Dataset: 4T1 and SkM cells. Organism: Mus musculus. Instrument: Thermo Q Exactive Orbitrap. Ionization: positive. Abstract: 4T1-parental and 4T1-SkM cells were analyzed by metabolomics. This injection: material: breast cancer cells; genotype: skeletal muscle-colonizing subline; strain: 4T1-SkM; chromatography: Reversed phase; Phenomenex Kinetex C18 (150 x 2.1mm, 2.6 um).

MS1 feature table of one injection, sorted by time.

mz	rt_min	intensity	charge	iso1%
254.247	1.91	4.4e4	-	-
162.907	1.91	3.8e4	-	-
284.185	1.91	3.0e4	-	-
241.179	1.91	2.7e4	-	-
232.190	1.92	3.7e5	-	-
360.285	1.92	3.3e5	-	-
330.336	1.92	1.3e5	1	26
129.127	1.92	5.9e4	-	-
141.139	1.92	3.2e4	-	-
520.338	1.92	2.1e4	-	-
276.217	1.92	3.2e5	-	-
245.222	1.92	1.9e5	-	-
216.196	1.92	1.9e5	-	-
318.227	1.92	9.2e4	-	-
415.232	1.92	8.4e4	-	-
320.243	1.92	8.0e4	-	-
346.222	1.92	5.4e4	-	-
298.200	1.92	5.1e4	-	-
272.258	1.92	4.8e4	-	-
106.053	1.92	2.1e4	-	-
241.143	1.92	2.1e4	-	-
186.131	1.93	4.2e5	1	13
152.016	1.93	2.0e5	-	-
144.982	1.93	1.5e5	-	-
337.237	1.93	1.4e5	1	20
85.067	1.93	1.0e5	-	-
450.269	1.93	7.3e4	-	-
222.146	1.93	6.8e4	-	-
179.064	1.93	5.2e4	-	-
374.290	1.93	4.5e4	-	-
301.216	1.93	4.0e4	-	-
133.063	1.93	4.0e4	-	-
83.085	1.93	3.2e4	-	-
311.221	1.93	3.1e4	-	-
346.259	1.93	2.9e4	-	-
215.127	1.93	2.8e4	-	-
514.348	1.93	2.8e4	-	-
357.245	1.93	2.7e4	-	-
420.313	1.93	2.6e4	-	-
287.313	1.93	2.5e4	-	-
